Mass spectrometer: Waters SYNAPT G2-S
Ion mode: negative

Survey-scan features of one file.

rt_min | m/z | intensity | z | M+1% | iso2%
2.43 | 688.165 | 8.0e2 | - | - | -
2.43 | 199.098 | 7.8e2 | - | - | -
2.43 | 424.164 | 7.2e2 | - | - | -
2.43 | 212.413 | 7.1e2 | - | - | -
2.43 | 653.213 | 6.7e2 | - | - | -
2.43 | 212.394 | 5.7e2 | - | - | -
2.43 | 595.134 | 4.1e2 | - | - | -
2.43 | 405.138 | 3.9e2 | - | - | -
2.43 | 374.127 | 3.0e2 | - | - | -
2.45 | 256.065 | 4.3e3 | - | - | -
2.45 | 415.162 | 3.7e3 | 1 | 22 | -
2.45 | 203.129 | 3.1e3 | - | - | -
2.45 | 361.114 | 2.2e3 | - | - | -
2.45 | 950.990 | 1.9e3 | 2 | 106 | -
2.45 | 628.172 | 1.9e3 | - | - | -
2.45 | 213.077 | 1.7e3 | - | - | -
2.45 | 321.156 | 1.4e3 | - | - | -
2.45 | 397.021 | 9.3e2 | - | - | -
2.45 | 448.997 | 6.7e2 | - | - | -
2.45 | 169.087 | 6.3e2 | - | - | -
2.45 | 1057.495 | 5.8e2 | - | - | -
2.45 | 610.151 | 5.2e2 | - | - | -
2.45 | 300.019 | 4.9e2 | - | - | -
2.45 | 181.014 | 4.0e2 | - | - | -
2.45 | 212.482 | 3.1e2 | - | - | -
2.47 | 212.094 | 3.2e3 | - | - | -
2.47 | 333.156 | 3.0e3 | - | - | -
2.47 | 353.034 | 2.9e3 | - | - | -
2.47 | 236.060 | 2.5e3 | - | - | -
2.47 | 364.047 | 1.4e3 | - | - | -
2.47 | 171.103 | 1.3e3 | - | - | -
2.47 | 365.138 | 3.7e2 | - | - | -
2.47 | 185.082 | 2.8e2 | - | - | -
2.47 | 496.980 | 2.6e2 | - | - | -
2.48 | 295.130 | 4.3e3 | - | - | -
2.48 | 259.029 | 2.2e3 | - | - | -
2.48 | 281.101 | 1.4e3 | - | - | -
2.48 | 403.124 | 1.2e3 | - | - | -
2.48 | 243.016 | 1.2e3 | - | - | -
2.48 | 391.162 | 9.4e2 | - | - | -
2.48 | 431.193 | 7.5e2 | - | - | -
2.48 | 389.147 | 7.4e2 | - | - | -
2.48 | 269.067 | 6.7e2 | - | - | -
2.48 | 714.994 | 4.2e2 | - | - | -
2.48 | 274.075 | 3.0e2 | - | - | -
2.48 | 116.928 | 2.6e2 | - | - | -
2.50 | 157.087 | 4.4e3 | - | - | -
2.50 | 336.073 | 3.0e3 | - | - | -
2.50 | 228.125 | 1.5e3 | - | - | -
2.50 | 537.199 | 1.5e3 | - | - | -
2.50 | 276.091 | 1.4e3 | - | - | -
2.50 | 263.112 | 1.3e3 | - | - | -
2.50 | 405.076 | 1.2e3 | - | - | -
2.50 | 125.097 | 9.1e2 | - | - | -
2.50 | 333.154 | 7.2e2 | - | - | -
2.50 | 212.400 | 5.6e2 | - | - | -
2.50 | 212.438 | 5.1e2 | - | - | -
2.50 | 211.097 | 5.1e2 | - | - | -
2.50 | 230.140 | 3.8e2 | - | - | -
2.50 | 427.198 | 2.8e2 | - | - | -
2.52 | 113.024 | 3.7e3 | - | - | -
2.52 | 405.213 | 2.8e3 | - | - | -
2.52 | 244.122 | 1.6e3 | - | - | -
2.52 | 252.089 | 1.3e3 | - | - | -
2.52 | 511.056 | 7.3e2 | - | - | -
2.52 | 1182.483 | 7.0e2 | - | - | -
2.52 | 429.213 | 6.6e2 | - | - | -
2.52 | 354.037 | 5.4e2 | - | - | -
2.52 | 452.099 | 3.9e2 | - | - | -
2.52 | 681.990 | 3.6e2 | - | - | -
2.53 | 666.091 | 4.0e3 | 1 | 28 | -
2.53 | 239.092 | 3.9e3 | - | - | -
2.53 | 131.071 | 3.9e3 | - | - | -
2.53 | 222.078 | 3.1e3 | - | - | -
2.53 | 229.144 | 2.4e3 | - | - | -
2.53 | 308.118 | 2.0e3 | 1 | 14 | -
2.53 | 290.107 | 2.0e3 | - | - | -
2.53 | 513.108 | 1.9e3 | 1 | 31 | -
2.53 | 1075.478 | 1.9e3 | 2 | 103 | -
2.53 | 270.098 | 1.6e3 | - | - | -
2.53 | 699.102 | 1.5e3 | - | - | -
2.53 | 258.135 | 1.2e3 | - | - | -
2.53 | 346.133 | 1.1e3 | - | - | -
2.53 | 678.123 | 9.1e2 | - | - | -
2.53 | 279.018 | 8.8e2 | - | - | -
2.53 | 453.082 | 8.1e2 | - | - | -
2.53 | 654.187 | 5.5e2 | - | - | -
2.53 | 190.018 | 5.2e2 | - | - | -
2.53 | 144.045 | 5.1e2 | - | - | -
2.53 | 351.019 | 4.8e2 | - | - | -
2.53 | 331.177 | 4.2e2 | - | - | -
2.53 | 392.139 | 3.4e2 | - | - | -
2.53 | 274.987 | 3.2e2 | - | - | -
2.53 | 671.195 | 3.0e2 | - | - | -
2.53 | 600.138 | 2.7e2 | - | - | -
2.55 | 127.076 | 1.6e3 | - | - | -
2.55 | 371.135 | 1.5e3 | - | - | -
2.55 | 155.108 | 1.0e3 | - | - | -
2.55 | 133.049 | 3.8e2 | - | - | -
2.55 | 443.192 | 3.7e2 | - | - | -
